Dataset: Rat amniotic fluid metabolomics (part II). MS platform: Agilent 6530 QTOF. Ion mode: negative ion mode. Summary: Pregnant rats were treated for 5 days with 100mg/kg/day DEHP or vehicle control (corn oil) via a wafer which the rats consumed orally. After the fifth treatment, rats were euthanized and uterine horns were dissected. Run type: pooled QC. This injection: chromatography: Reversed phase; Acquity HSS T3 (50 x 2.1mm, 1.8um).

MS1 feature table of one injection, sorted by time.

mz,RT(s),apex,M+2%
146.982,201,1.9e3,-
217.023,201,1.6e3,-
207.049,201,1.1e3,-
304.912,202,1.0e3,-
157.012,202,2.5e3,-
277.125,202,9.2e2,-
257.096,203,9.9e2,-
102.957,203,1.9e3,-
190.928,203,1.2e3,-
247.015,203,1.1e3,-
232.918,204,1.2e3,-
248.961,205,1.6e3,-
310.931,205,1.4e3,-
166.924,205,1.2e3,-
235.925,205,9.6e2,-
164.932,205,3.3e3,-
180.973,205,2.5e3,-
304.915,205,1.1e3,-
242.943,206,3.8e3,-
178.976,207,1.5e3,-
217.028,207,1.0e3,-
130.963,207,1.0e3,-
197.023,207,1.2e3,-
175.008,208,4.1e3,-
257.100,209,5.0e3,-
229.069,209,3.3e3,-
177.011,209,1.4e3,-
297.119,209,1.3e3,-
343.128,209,2.5e3,-
283.264,209,9.6e2,-
401.029,210,2.1e3,-
253.118,210,1.6e3,-
331.021,210,1.1e3,-
260.066,210,9.6e2,-
403.026,210,9.3e2,-
254.080,211,4.8e3,-
256.077,211,1.8e3,-
561.106,211,1.3e3,-
709.163,212,9.6e2,-
249.087,212,2.0e3,-
300.073,212,1.5e3,-
251.081,212,1.1e3,-
488.117,212,9.4e2,-
349.011,212,9.4e2,-
489.109,213,3.2e3,-
483.091,213,1.8e3,-
559.111,213,1.5e3,-
494.125,213,1.0e3,-
549.095,213,9.9e2,-
723.209,213,9.6e2,-
700.149,213,9.2e2,-
265.036,213,2.3e3,-
145.052,213,2.3e3,-
875.279,213,1.6e3,-
839.312,213,1.3e3,-
719.191,213,1.3e3,-
707.171,213,1.0e3,-
550.098,213,1.0e3,-
213.007,213,9.8e2,-
552.091,213,9.5e2,-
497.141,214,4.2e3,72
649.210,214,4.1e3,-
487.112,214,3.3e3,-
335.036,214,2.5e3,-
659.217,214,2.1e3,24
868.263,214,1.8e3,-
481.096,214,1.6e3,-
325.016,214,1.5e3,-
274.070,214,1.5e3,-
713.181,214,1.4e3,74
881.288,214,1.3e3,103
334.044,214,1.3e3,-
725.204,214,1.2e3,-
667.177,214,1.2e3,68
551.091,214,1.1e3,-
885.289,214,1.0e3,-
195.113,214,9.2e2,-
651.205,214,5.0e3,46
655.225,214,4.7e3,104
870.260,214,2.7e3,61
877.276,214,2.4e3,61
841.306,214,2.3e3,77
204.212,214,1.4e3,-
144.066,214,1.3e3,-
523.143,214,1.2e3,-
495.116,214,1.1e3,-
421.217,214,1.0e3,-
240.079,215,4.5e3,-
301.065,215,2.8e3,-
405.222,215,1.7e3,-
135.030,215,1.6e3,-
717.192,215,1.6e3,-
709.166,215,1.4e3,64
384.162,215,1.1e3,-
490.113,215,1.0e3,-
195.050,215,9.6e2,-
99.045,215,1.3e3,-
307.069,215,1.2e3,-
702.144,215,9.4e2,-
428.181,215,9.4e2,-
551.085,215,9.2e2,-
323.021,216,2.4e3,-
341.052,216,1.7e3,-
339.057,217,4.0e3,-
329.028,217,1.8e3,-
331.024,217,1.1e3,-
403.022,217,1.0e3,-
407.041,217,1.0e3,-
315.093,218,1.3e3,-
293.060,218,1.1e3,-
382.100,218,4.9e3,-
89.025,218,2.7e3,-
215.033,218,2.0e3,-
201.039,219,1.4e3,-
310.114,219,1.3e3,-
130.963,219,1.1e3,-
217.030,219,1.0e3,-
146.982,219,2.3e3,-
458.179,220,1.0e3,-
197.024,220,1.6e3,-
157.011,221,2.4e3,-
235.925,224,1.1e3,-
178.976,224,1.5e3,-
304.914,224,1.4e3,-
207.051,224,1.4e3,-
179.055,226,1.3e3,-
197.029,227,9.5e2,-
239.008,228,1.4e3,-
249.037,228,3.0e3,-
422.115,230,1.3e3,-
473.193,231,3.3e3,33
316.004,231,1.7e3,-
286.092,231,1.6e3,-
332.098,231,1.3e3,-
308.136,232,2.2e3,-
437.215,232,1.7e3,-
318.003,232,1.4e3,-
255.230,232,9.2e2,-
190.928,235,1.5e3,-
322.139,237,1.1e3,-
102.957,238,2.5e3,-
203.002,238,3.9e3,-
256.953,239,9.4e2,-
197.024,240,1.6e3,-
178.976,240,1.6e3,-
137.024,242,1.5e3,-
308.080,242,1.2e3,-
300.902,242,9.4e2,-
196.061,242,1.8e3,-
190.054,243,1.9e3,-
310.930,244,1.8e3,-
232.916,247,1.6e3,-
284.125,248,4.1e3,-
197.022,249,1.6e3,-
207.931,249,1.2e3,-
215.032,250,1.6e3,-
178.974,250,1.5e3,-
199.048,250,9.1e2,-
222.076,252,2.9e3,-
230.956,253,9.8e2,-
281.110,253,9.5e2,-
158.082,253,1.8e3,-
269.069,253,1.1e3,-
175.959,254,9.9e2,-
310.935,256,1.3e3,-
254.081,256,1.7e3,28
241.069,257,2.9e3,-
203.082,257,2.0e3,-
333.022,257,1.1e3,-
343.074,257,1.6e3,-
309.119,257,9.7e2,-
394.987,257,9.4e2,-
255.001,257,9.3e2,-
265.030,258,3.2e3,-
327.001,258,2.3e3,-
349.089,258,1.1e3,-
130.962,258,1.2e3,-
316.968,258,9.3e2,-
248.982,259,2.0e3,-
116.928,261,1.1e3,-
145.043,262,2.8e3,-
181.019,262,1.5e3,-
426.145,267,1.1e3,-
342.088,268,4.8e3,11
178.976,269,1.4e3,-
130.963,273,1.1e3,-
283.264,273,9.4e2,-
203.003,274,2.2e3,-
248.963,274,1.7e3,-
128.035,274,9.8e2,-
281.111,274,3.7e3,-
207.050,274,1.2e3,-
343.082,274,1.1e3,-
349.100,274,9.5e2,-
138.056,277,1.7e3,-
178.973,279,1.3e3,-
182.046,279,9.6e2,-
394.989,280,1.4e3,-
333.027,281,1.7e3,-
327.001,281,3.1e3,-
